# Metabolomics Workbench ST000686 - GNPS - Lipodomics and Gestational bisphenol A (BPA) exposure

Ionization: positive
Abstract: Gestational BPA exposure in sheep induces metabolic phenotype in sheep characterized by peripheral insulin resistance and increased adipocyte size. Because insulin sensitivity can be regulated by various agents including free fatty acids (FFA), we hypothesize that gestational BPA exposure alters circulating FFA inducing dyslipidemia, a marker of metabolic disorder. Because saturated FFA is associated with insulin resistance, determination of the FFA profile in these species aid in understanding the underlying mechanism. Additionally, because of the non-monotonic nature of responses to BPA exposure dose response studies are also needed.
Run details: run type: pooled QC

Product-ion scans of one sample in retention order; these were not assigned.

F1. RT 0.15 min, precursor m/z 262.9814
MID (5–25 %): m/z 82.997 101.008 101.953 119.018 143.017 161.064 180.976 198.986 203.030 203.079 203.111 204.937 204.980 220.972 221.109
HIGH (25–60 %): m/z 143.055
TOP (> 60 %): m/z 104.992 262.981

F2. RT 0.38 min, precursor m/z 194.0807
LOW (≤ 5 %): m/z 134.020
MID (5–25 %): m/z 70.069 80.947 91.068 107.052 132.102 136.048 140.903 194.081
HIGH (25–60 %): m/z 91.055
TOP (> 60 %): m/z 112.895

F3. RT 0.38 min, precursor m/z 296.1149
MID (5–25 %): m/z 98.918 104.107 112.896 136.940 138.937 149.021 156.877 178.924 180.102 214.055 214.835 236.040 236.991
HIGH (25–60 %): m/z 96.922 236.882 238.878
TOP (> 60 %): m/z 114.892 116.890

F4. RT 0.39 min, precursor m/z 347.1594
LOW (≤ 5 %): m/z 249.046
MID (5–25 %): m/z 100.917 112.894 114.892 125.016 136.940 167.958 182.999 192.011 206.984 208.012 218.943 262.926 265.032 265.053 315.137
TOP (> 60 %): m/z 166.950 264.924

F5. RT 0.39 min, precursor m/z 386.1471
MID (5–25 %): m/z 139.942 140.935 203.971 268.833 284.973 285.974 288.800 302.944 304.947
HIGH (25–60 %): m/z 112.896 114.892 204.970 220.938 221.944 287.976
TOP (> 60 %): m/z 138.937 140.068 303.948

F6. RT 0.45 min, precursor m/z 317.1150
LOW (≤ 5 %): m/z 317.115
MID (5–25 %): m/z 234.917
HIGH (25–60 %): m/z 218.943
TOP (> 60 %): m/z 136.940

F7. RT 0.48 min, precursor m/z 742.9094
MID (5–25 %): m/z 136.940 234.916 284.972 382.950 398.923 496.902 546.957 644.779 644.931 660.898
HIGH (25–60 %): m/z 218.943 316.920 464.952 578.902
TOP (> 60 %): m/z 300.945 480.927 562.929 742.909

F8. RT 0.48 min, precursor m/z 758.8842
MID (5–25 %): m/z 136.940 234.917 284.973 398.922 414.899 464.952 562.931 660.824 676.867
HIGH (25–60 %): m/z 218.943 300.945 480.925 496.901 594.878 660.903
TOP (> 60 %): m/z 316.918 578.903 758.884

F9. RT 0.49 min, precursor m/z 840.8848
MID (5–25 %): m/z 300.945 316.919 398.923 464.951 480.926 496.906 562.929 578.909 660.912 742.833 742.910
HIGH (25–60 %): m/z 425.136 426.139 427.137 453.167 840.888
TOP (> 60 %): m/z 454.170 455.168

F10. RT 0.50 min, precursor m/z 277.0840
LOW (≤ 5 %): m/z 67.055 79.057 81.069 91.056 94.932 96.925 115.037 123.080 135.116 136.939 149.137 159.089 159.110 216.922 235.170
MID (5–25 %): m/z 157.048
HIGH (25–60 %): m/z 112.896
TOP (> 60 %): m/z 277.083

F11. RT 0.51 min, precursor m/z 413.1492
MID (5–25 %): m/z 114.894 129.053 133.066 166.949 166.958 243.022 279.125
HIGH (25–60 %): m/z 105.075 235.049 314.983 315.160 331.101 331.163 339.163 353.194
TOP (> 60 %): m/z 330.956 331.079 331.180

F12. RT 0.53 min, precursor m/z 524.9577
MID (5–25 %): m/z 136.976 160.902 258.936 262.984 278.900 300.977 316.956 344.981 425.130 426.768 442.908 442.962 463.087 465.129
HIGH (25–60 %): m/z 278.954 427.138 524.963
TOP (> 60 %): m/z 360.957

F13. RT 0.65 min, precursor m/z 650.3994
LOW (≤ 5 %): m/z 119.085 147.067 203.145 236.039 437.199 438.212 459.170 591.071 593.125
MID (5–25 %): m/z 337.106 415.211 453.170 454.168 552.146
HIGH (25–60 %): m/z 219.174
TOP (> 60 %): m/z 650.404

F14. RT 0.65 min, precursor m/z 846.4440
LOW (≤ 5 %): m/z 135.080
MID (5–25 %): m/z 119.085 281.138 846.443
HIGH (25–60 %): m/z 432.238
TOP (> 60 %): m/z 415.212

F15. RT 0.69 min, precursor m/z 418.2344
LOW (≤ 5 %): m/z 122.096 134.067 135.079 136.083
HIGH (25–60 %): m/z 121.092
TOP (> 60 %): m/z 119.085 120.089

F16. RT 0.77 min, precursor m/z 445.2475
LOW (≤ 5 %): m/z 59.088 119.085 120.091 133.064 175.018 224.102 280.929 341.022 363.155 363.210 367.188 385.204 387.193 409.170 427.316
MID (5–25 %): m/z 59.063 437.193
TOP (> 60 %): m/z 445.245

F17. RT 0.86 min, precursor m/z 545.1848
LOW (≤ 5 %): m/z 287.126 380.956 427.169 453.189 455.172 485.161
MID (5–25 %): m/z 425.149 470.190
TOP (> 60 %): m/z 489.120 545.183

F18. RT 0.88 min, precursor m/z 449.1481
LOW (≤ 5 %): m/z 83.051 133.069 141.071 163.017 175.018 367.144 367.206
MID (5–25 %): m/z 260.992
HIGH (25–60 %): m/z 337.023
TOP (> 60 %): m/z 393.086 449.148

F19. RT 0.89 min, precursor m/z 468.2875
LOW (≤ 5 %): m/z 83.086 89.060 165.030 175.016 339.035 377.090 433.156 466.684
MID (5–25 %): m/z 184.072 239.147 331.130 387.195 427.140 451.364
HIGH (25–60 %): m/z 100.113 395.101
TOP (> 60 %): m/z 451.164 468.287

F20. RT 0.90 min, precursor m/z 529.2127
MID (5–25 %): m/z 409.174
HIGH (25–60 %): m/z 529.208
TOP (> 60 %): m/z 473.145

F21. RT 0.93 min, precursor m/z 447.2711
LOW (≤ 5 %): m/z 119.086 133.100 147.116 149.023 241.063 297.118 297.131 327.234 365.208 369.216 387.191 391.141 429.267 430.227
MID (5–25 %): m/z 165.030 353.187
HIGH (25–60 %): m/z 365.136
TOP (> 60 %): m/z 447.272

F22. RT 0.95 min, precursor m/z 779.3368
LOW (≤ 5 %): m/z 381.109 437.149
MID (5–25 %): m/z 779.343
HIGH (25–60 %): m/z 365.135
TOP (> 60 %): m/z 437.193

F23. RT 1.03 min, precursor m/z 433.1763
LOW (≤ 5 %): m/z 107.085 129.055 133.062 147.064 147.117 296.119 377.090
MID (5–25 %): m/z 136.083 281.139 282.140 351.098 392.169 415.213
HIGH (25–60 %): m/z 120.088 135.079
TOP (> 60 %): m/z 119.085 416.216 433.176

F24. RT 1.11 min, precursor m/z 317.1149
LOW (≤ 5 %): m/z 67.056 96.089 124.117 149.020 155.141 156.148 166.133 169.159 196.949 246.230 299.226 300.227
MID (5–25 %): m/z 256.962 264.238 281.259 300.260
HIGH (25–60 %): m/z 282.251
TOP (> 60 %): m/z 317.115

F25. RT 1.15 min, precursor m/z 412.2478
LOW (≤ 5 %): m/z 55.059 88.113 133.063 245.118 371.166 395.305
MID (5–25 %): m/z 83.087
HIGH (25–60 %): m/z 412.249
TOP (> 60 %): m/z 100.112

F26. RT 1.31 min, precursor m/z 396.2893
LOW (≤ 5 %): m/z 55.055 129.054 143.080 175.096 364.288
MID (5–25 %): m/z 89.062 133.065 135.079 184.072 239.153 263.126
HIGH (25–60 %): m/z 119.084 207.102
TOP (> 60 %): m/z 100.113 379.304 396.287

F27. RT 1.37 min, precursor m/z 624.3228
LOW (≤ 5 %): m/z 262.073 337.274 505.227 521.222 533.274 540.592
MID (5–25 %): m/z 104.107 105.110 507.249 564.307
HIGH (25–60 %): m/z 461.203 483.247 566.319
TOP (> 60 %): m/z 542.321 624.323

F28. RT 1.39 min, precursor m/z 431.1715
LOW (≤ 5 %): m/z 57.074 104.990 147.116 159.119 161.037 243.018 269.195 271.205 273.181 279.114 289.159 292.150 319.054 335.178 414.291
MID (5–25 %): m/z 223.052 375.113
TOP (> 60 %): m/z 431.174

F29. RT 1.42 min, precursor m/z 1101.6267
LOW (≤ 5 %): m/z 104.108 483.249 499.222 523.218 542.322 1061.629 1061.655
MID (5–25 %): m/z 558.294 582.295
TOP (> 60 %): m/z 1101.628

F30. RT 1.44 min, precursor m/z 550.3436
LOW (≤ 5 %): m/z 86.097 161.017 166.099 185.081 186.080 262.083 438.198 447.243 449.152 533.284 542.317
MID (5–25 %): m/z 104.108 184.070 311.255 507.245
HIGH (25–60 %): m/z 491.275
TOP (> 60 %): m/z 550.347

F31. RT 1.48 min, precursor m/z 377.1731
LOW (≤ 5 %): m/z 274.973
MID (5–25 %): m/z 256.963 335.188 377.171
TOP (> 60 %): m/z 317.178

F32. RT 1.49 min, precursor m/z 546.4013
LOW (≤ 5 %): m/z 86.098 89.060 124.999 133.086 186.077 209.117 247.205 335.257 426.155
MID (5–25 %): m/z 104.107 185.076 291.230 403.232 528.340
HIGH (25–60 %): m/z 487.221 529.370
TOP (> 60 %): m/z 184.072 546.397

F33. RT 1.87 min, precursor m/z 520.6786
LOW (≤ 5 %): m/z 240.109 477.215
MID (5–25 %): m/z 125.001 166.061 258.110 259.014 363.176 457.201 460.258 461.202 465.183 503.306 504.346
HIGH (25–60 %): m/z 104.107 461.254 502.330
TOP (> 60 %): m/z 184.073 401.197

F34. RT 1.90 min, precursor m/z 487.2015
LOW (≤ 5 %): m/z 157.063 275.138 428.282
MID (5–25 %): m/z 219.054 353.129
TOP (> 60 %): m/z 487.201

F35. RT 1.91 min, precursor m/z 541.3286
LOW (≤ 5 %): m/z 219.174 296.056 321.206 445.203 445.270 475.220 481.171 504.273 512.297
MID (5–25 %): m/z 104.107 125.000 184.074 339.287 457.203 504.344 505.343 511.796
TOP (> 60 %): m/z 541.329

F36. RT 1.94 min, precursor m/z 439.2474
LOW (≤ 5 %): m/z 133.065 135.079 207.101 263.127 379.252
MID (5–25 %): m/z 337.205 379.216
HIGH (25–60 %): m/z 439.248
TOP (> 60 %): m/z 319.194

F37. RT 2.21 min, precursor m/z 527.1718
LOW (≤ 5 %): m/z 133.088 185.075 186.078 187.081 223.052 327.200 328.204 398.068 457.151 509.178 509.365 510.404 525.475
MID (5–25 %): m/z 184.073 471.112 510.188
TOP (> 60 %): m/z 527.173

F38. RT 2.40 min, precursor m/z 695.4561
LOW (≤ 5 %): m/z 203.009 487.280 506.293 524.800 635.210 635.311 661.224 665.267
MID (5–25 %): m/z 104.107 262.082 546.356 562.319 580.538 605.194 664.265
HIGH (25–60 %): m/z 554.838
TOP (> 60 %): m/z 554.335 695.463

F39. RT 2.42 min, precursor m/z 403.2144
LOW (≤ 5 %): m/z 284.268 362.239 385.306 386.349
MID (5–25 %): m/z 339.221 343.198
HIGH (25–60 %): m/z 321.209
TOP (> 60 %): m/z 403.214

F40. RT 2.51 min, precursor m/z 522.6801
LOW (≤ 5 %): m/z 59.062 86.098 88.113 124.999 339.289 445.269 459.216 477.231 492.297 505.347 506.360
MID (5–25 %): m/z 104.107 463.228
HIGH (25–60 %): m/z 403.214 504.345
TOP (> 60 %): m/z 184.073

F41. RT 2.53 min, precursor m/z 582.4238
LOW (≤ 5 %): m/z 104.107 300.290
MID (5–25 %): m/z 184.073 219.175 441.765 506.360 526.186 582.426
TOP (> 60 %): m/z 524.372

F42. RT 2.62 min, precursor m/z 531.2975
LOW (≤ 5 %): m/z 235.149 237.163 243.102 263.129
MID (5–25 %): m/z 133.066 307.119 397.203 411.181
TOP (> 60 %): m/z 119.087

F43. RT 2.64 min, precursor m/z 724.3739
LOW (≤ 5 %): m/z 581.244 637.305 722.060
MID (5–25 %): m/z 88.077 88.113
TOP (> 60 %): m/z 724.380

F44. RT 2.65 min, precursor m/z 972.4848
MID (5–25 %): m/z 581.244 638.310 655.335 972.483
HIGH (25–60 %): m/z 654.333
TOP (> 60 %): m/z 637.306

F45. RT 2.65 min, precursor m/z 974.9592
LOW (≤ 5 %): m/z 582.249 655.336 966.448 966.947
MID (5–25 %): m/z 581.243 638.311 654.332 660.291
TOP (> 60 %): m/z 637.307 659.289 974.959

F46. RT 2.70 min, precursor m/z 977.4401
LOW (≤ 5 %): m/z 659.788
MID (5–25 %): m/z 660.292
TOP (> 60 %): m/z 659.288 977.439

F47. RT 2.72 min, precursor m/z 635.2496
MID (5–25 %): m/z 184.071 197.072 413.057 469.116
HIGH (25–60 %): m/z 337.022 393.084
TOP (> 60 %): m/z 525.178 553.256

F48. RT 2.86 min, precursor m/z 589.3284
HIGH (25–60 %): m/z 59.062
TOP (> 60 %): m/z 589.327

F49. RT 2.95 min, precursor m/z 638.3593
LOW (≤ 5 %): m/z 159.081 231.076 337.025 338.026 393.085 394.089 469.117 470.121 483.192 525.180
MID (5–25 %): m/z 100.112 526.184 539.256 581.243
HIGH (25–60 %): m/z 582.246
TOP (> 60 %): m/z 638.360

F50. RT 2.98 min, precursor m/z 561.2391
LOW (≤ 5 %): m/z 356.327 501.226 501.286
MID (5–25 %): m/z 502.298
TOP (> 60 %): m/z 561.238

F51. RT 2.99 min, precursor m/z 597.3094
LOW (≤ 5 %): m/z 119.088 403.207 473.148 537.233 537.378 555.295
MID (5–25 %): m/z 59.063 455.138 537.283
TOP (> 60 %): m/z 597.309

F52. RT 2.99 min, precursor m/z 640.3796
LOW (≤ 5 %): m/z 60.088 88.110 101.112 160.080 245.227 527.185 528.201 539.249 539.260 541.258 638.397
MID (5–25 %): m/z 100.113 102.128 584.255
TOP (> 60 %): m/z 640.377

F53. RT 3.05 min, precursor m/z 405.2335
LOW (≤ 5 %): m/z 323.224 323.239
MID (5–25 %): m/z 341.240
TOP (> 60 %): m/z 405.230

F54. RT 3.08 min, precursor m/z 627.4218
LOW (≤ 5 %): m/z 301.139 567.197
TOP (> 60 %): m/z 219.174 627.414

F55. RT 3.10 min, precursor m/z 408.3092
MID (5–25 %): m/z 81.020 149.021 150.089 178.119 195.121 206.149 220.165 236.164 248.161 307.250 325.257 362.301 390.356 406.293
HIGH (25–60 %): m/z 266.172
TOP (> 60 %): m/z 221.175 250.178 408.309

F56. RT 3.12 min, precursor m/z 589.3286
LOW (≤ 5 %): m/z 171.112 337.230 426.329 442.323 529.144 529.295 531.286 533.280 571.468
MID (5–25 %): m/z 529.181 553.248
HIGH (25–60 %): m/z 59.063 309.206
TOP (> 60 %): m/z 589.327

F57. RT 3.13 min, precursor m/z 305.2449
LOW (≤ 5 %): m/z 304.903
MID (5–25 %): m/z 305.115 305.219 305.303
TOP (> 60 %): m/z 305.154 305.244

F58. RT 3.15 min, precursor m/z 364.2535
LOW (≤ 5 %): m/z 57.071 71.087 225.117 253.253 254.255 327.293 328.295 359.244 364.251
MID (5–25 %): m/z 255.257
HIGH (25–60 %): m/z 329.296 341.237 347.306
TOP (> 60 %): m/z 323.226

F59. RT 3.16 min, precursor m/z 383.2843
LOW (≤ 5 %): m/z 359.244
HIGH (25–60 %): m/z 341.236
TOP (> 60 %): m/z 323.226

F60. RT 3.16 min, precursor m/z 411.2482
LOW (≤ 5 %): m/z 104.992 123.115 323.229 351.193 367.281 379.317 393.282 393.340
MID (5–25 %): m/z 133.065
TOP (> 60 %): m/z 329.241 351.308 411.245
